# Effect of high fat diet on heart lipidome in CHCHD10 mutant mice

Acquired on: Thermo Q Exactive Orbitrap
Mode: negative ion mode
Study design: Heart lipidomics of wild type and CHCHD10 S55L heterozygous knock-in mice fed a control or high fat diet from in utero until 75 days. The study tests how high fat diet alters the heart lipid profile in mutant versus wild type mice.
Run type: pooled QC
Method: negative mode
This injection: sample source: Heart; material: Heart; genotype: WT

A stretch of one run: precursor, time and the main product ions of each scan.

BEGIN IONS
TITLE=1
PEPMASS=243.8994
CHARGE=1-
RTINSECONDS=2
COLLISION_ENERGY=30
243.8992 29
215.9200 6
197.9064 45
151.9149 4
149.9131 3
105.9246 2
103.9202 5
61.9880 100
END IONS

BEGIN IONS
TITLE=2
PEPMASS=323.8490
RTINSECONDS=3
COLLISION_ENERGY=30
214.2973 19
128.6318 16
91.8117 37
91.8062 100
83.9523 14
68.2335 15
67.1019 15
64.3528 16
62.2464 15
END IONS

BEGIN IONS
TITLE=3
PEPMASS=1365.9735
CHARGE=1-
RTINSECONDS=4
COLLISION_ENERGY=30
504.1083 89
201.0254 100
142.1797 72
69.8862 64
58.0444 68
END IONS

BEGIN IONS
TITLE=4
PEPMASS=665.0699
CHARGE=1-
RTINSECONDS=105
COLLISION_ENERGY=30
426.0198 15
318.0064 53
299.9951 9
220.0277 100
202.0181 56
166.0185 55
158.9253 17
134.0469 13
124.0075 10
96.9695 18
80.9649 37
78.9589 15
56.0309 6
END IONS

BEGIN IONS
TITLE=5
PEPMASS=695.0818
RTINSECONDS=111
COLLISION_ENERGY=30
348.0414 23
347.0388 100
346.0550 15
211.0011 11
150.9803 6
135.0313 10
96.9695 34
78.9589 78
END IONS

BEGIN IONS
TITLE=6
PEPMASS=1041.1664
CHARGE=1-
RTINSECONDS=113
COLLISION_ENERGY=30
570.4154 91
143.1579 89
139.8217 100
131.1676 97
END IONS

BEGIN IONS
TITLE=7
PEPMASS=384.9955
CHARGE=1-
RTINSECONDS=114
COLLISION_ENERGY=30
384.9957 51
267.0735 46
211.0017 8
192.9899 5
138.9804 5
135.0312 53
134.0471 3
96.9694 4
78.9590 100
END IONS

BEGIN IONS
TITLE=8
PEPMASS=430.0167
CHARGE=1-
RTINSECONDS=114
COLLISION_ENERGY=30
346.0557 100
211.0011 6
150.9800 4
138.9799 3
135.0314 3
134.0472 12
124.0072 3
96.9695 31
78.9590 87
END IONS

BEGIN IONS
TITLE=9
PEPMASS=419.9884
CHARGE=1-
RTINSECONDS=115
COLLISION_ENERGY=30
346.0557 100
211.0018 5
168.0274 8
150.9799 2
134.0468 9
124.0073 11
96.9695 28
78.9590 81
END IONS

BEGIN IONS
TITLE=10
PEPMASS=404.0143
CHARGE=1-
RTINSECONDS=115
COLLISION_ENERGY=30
404.0135 8
368.0367 7
346.0557 100
320.0521 4
236.0143 12
211.0011 10
168.0279 18
150.9801 3
138.9806 3
134.0472 10
124.0074 19
96.9694 39
92.9279 10
78.9589 97
END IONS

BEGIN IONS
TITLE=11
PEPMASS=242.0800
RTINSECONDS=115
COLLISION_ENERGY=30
242.0812 12
184.0014 5
182.0459 5
174.0877 6
168.0429 13
168.0279 100
152.9956 5
131.0825 33
124.0073 4
109.0409 4
100.0403 4
94.9251 7
78.9589 12
END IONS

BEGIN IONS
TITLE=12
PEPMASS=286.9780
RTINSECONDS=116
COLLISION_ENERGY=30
124.0073 100
79.9572 4
END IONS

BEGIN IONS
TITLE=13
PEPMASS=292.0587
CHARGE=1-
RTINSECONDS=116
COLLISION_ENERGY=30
292.0583 3
145.0617 9
124.0073 100
79.9572 3
END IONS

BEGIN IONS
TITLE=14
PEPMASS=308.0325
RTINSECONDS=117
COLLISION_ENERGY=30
145.0618 25
128.0351 3
127.0512 5
124.0073 100
79.9573 3
END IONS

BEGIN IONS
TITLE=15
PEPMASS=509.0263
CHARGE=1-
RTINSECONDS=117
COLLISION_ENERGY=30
346.0557 100
211.0008 7
188.0217 2
181.9657 5
150.9800 7
134.0471 9
130.0622 2
126.0029 4
125.0110 3
124.0073 75
108.9016 4
96.9695 33
92.9278 5
78.9590 95
END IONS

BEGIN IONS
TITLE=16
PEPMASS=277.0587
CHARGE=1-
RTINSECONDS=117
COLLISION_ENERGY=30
235.0365 2
145.0621 2
130.0622 2
124.0073 100
88.0403 6
79.9571 3
END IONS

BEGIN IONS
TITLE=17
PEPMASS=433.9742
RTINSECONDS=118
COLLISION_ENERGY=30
271.0040 18
124.0073 100
END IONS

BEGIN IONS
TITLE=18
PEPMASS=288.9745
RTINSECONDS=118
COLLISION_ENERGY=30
126.0115 4
126.0032 36
124.0073 100
79.9573 4
END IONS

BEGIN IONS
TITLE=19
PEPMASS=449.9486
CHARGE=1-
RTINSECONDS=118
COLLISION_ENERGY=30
286.9780 8
124.0073 100
79.9572 2
END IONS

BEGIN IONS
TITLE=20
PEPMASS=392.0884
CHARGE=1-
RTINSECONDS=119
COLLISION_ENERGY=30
124.0073 100
79.9572 5
END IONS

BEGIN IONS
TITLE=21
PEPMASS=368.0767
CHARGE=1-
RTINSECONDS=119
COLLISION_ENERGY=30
124.0073 100
79.9572 4
END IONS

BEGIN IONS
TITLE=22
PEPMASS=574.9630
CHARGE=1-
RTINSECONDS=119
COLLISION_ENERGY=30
286.9780 22
124.0073 100
END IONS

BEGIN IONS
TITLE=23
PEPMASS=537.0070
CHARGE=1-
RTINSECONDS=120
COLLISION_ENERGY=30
286.9780 28
124.0073 100
END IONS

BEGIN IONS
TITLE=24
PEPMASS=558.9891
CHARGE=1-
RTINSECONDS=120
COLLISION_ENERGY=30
286.9776 3
271.0040 47
124.0073 100
END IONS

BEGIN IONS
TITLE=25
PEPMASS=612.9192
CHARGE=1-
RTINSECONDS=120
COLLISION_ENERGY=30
286.9779 11
181.9662 4
124.0073 100
79.9572 2
END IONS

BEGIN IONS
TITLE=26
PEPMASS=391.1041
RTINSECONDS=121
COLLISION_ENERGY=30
124.0073 100
79.9573 5
END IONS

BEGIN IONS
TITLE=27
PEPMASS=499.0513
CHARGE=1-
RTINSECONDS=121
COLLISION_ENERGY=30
249.0219 18
124.0073 100
END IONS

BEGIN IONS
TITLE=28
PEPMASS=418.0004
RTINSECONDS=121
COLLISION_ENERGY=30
271.0038 20
124.0073 100
END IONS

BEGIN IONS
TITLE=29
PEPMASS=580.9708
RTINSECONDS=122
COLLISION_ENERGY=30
286.9781 11
271.0041 13
181.9659 3
124.0073 100
END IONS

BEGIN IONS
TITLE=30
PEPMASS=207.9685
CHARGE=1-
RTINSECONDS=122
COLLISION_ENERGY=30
124.0073 100
79.9573 5
END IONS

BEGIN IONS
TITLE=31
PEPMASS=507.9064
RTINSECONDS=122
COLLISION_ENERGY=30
271.0042 4
181.9659 9
124.0073 100
END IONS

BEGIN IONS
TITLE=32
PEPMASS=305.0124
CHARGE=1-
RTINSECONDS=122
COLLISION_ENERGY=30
267.0734 13
135.0311 8
112.9855 100
68.9956 37
END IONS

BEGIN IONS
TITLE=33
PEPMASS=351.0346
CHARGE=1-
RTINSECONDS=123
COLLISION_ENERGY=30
267.0735 100
135.0312 71
124.0072 10
END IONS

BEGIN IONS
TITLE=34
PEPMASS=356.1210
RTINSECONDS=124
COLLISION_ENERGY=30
112.9856 6
89.0244 100
68.9956 3
END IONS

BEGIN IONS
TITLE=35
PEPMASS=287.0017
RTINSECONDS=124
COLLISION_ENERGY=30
124.0073 100
112.9856 6
79.9573 4
68.9956 2
END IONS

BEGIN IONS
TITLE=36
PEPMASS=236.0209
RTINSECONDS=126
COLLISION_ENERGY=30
236.0207 2
124.0073 100
89.0244 3
79.9571 2
END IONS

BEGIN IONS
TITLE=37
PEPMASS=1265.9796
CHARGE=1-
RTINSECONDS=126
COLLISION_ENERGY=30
597.2574 87
218.1456 100
124.0082 86
60.0071 70
END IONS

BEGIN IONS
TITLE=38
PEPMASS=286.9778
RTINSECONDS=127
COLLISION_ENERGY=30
124.0073 100
112.9855 8
79.9572 4
68.9955 4
END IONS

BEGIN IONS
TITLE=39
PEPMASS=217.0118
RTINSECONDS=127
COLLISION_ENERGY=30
89.0243 100
END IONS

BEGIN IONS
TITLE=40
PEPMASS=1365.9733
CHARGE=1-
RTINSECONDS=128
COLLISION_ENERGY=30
1100.1429 94
1061.4957 100
124.0078 90
55.9171 62
END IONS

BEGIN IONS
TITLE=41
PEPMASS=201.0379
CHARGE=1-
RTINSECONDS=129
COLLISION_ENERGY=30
201.0385 4
115.0207 6
100.9258 2
99.9258 3
89.0244 100
END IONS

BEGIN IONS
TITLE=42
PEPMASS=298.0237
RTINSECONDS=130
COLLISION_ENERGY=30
151.0258 3
135.0310 3
133.0141 8
124.0073 100
96.9695 9
89.0244 4
78.9589 21
END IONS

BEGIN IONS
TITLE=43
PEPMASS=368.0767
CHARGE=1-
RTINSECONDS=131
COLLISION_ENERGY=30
124.0073 100
79.9572 5
END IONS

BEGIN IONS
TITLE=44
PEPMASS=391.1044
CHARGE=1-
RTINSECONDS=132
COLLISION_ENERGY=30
124.0073 100
112.9856 13
79.9574 4
68.9955 4
END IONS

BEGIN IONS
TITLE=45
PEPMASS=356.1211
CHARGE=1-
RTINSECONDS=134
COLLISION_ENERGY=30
89.0244 100
END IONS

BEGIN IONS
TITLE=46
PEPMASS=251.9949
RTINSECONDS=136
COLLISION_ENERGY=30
168.0275 5
124.0073 100
89.0243 3
79.9574 5
END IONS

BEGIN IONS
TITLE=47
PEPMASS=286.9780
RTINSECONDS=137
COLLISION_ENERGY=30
124.0073 100
112.9856 3
79.9572 3
END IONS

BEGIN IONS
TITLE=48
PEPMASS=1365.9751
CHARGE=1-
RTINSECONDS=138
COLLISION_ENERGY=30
793.7836 100
385.7704 86
252.0943 92
204.8669 91
100.8847 79
63.9315 74
52.0408 61
END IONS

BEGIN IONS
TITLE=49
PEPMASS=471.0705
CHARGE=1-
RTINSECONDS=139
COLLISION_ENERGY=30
451.1779 5
426.3504 5
410.1161 5
346.0567 100
211.0017 7
134.0474 8
124.0072 33
96.9696 27
79.0676 5
78.9590 84
50.0734 4
END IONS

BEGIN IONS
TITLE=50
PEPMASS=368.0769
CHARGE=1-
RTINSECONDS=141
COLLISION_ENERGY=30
124.0072 100
79.9571 3
END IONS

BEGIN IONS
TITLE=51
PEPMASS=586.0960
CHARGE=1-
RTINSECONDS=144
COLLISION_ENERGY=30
586.0951 56
497.7735 9
408.0144 11
318.9971 31
308.1222 9
278.1907 9
216.0091 8
158.9253 13
124.0071 74
121.0237 7
96.9696 9
78.9589 100
74.0149 7
END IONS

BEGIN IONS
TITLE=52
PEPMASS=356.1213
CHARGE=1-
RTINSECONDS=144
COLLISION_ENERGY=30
115.9211 4
112.9857 2
89.0243 100
END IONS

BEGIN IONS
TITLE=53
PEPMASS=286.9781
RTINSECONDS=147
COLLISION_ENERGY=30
124.0073 100
115.9206 2
112.9855 2
79.9572 3
END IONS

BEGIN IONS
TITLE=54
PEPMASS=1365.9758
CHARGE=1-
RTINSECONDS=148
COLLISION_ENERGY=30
1166.2086 84
798.9154 100
732.0551 83
589.2970 75
396.7055 79
229.1324 68
168.9591 63
125.8518 77
END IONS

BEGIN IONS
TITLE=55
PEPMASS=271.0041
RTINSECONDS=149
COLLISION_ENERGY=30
271.0037 2
171.0302 4
124.0073 100
99.0086 4
79.9572 2
END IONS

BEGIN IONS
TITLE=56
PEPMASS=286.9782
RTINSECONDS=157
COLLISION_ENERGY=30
124.0073 100
115.9205 5
99.9257 3
79.9572 4
END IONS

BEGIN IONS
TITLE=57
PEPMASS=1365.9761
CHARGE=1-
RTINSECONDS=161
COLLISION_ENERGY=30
1151.5796 100
1075.0768 84
835.9589 90
80.0056 50
61.0136 59
END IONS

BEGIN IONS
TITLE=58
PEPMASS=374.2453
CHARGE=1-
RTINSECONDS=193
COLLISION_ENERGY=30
374.2446 100
158.1703 1
77.9728 1
61.0528 1
END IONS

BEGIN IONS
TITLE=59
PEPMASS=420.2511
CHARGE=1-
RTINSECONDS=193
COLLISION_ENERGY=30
374.2448 100
END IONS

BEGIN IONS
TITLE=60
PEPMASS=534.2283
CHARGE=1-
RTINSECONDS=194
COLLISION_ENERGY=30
158.9753 31
115.9206 100
100.9333 6
END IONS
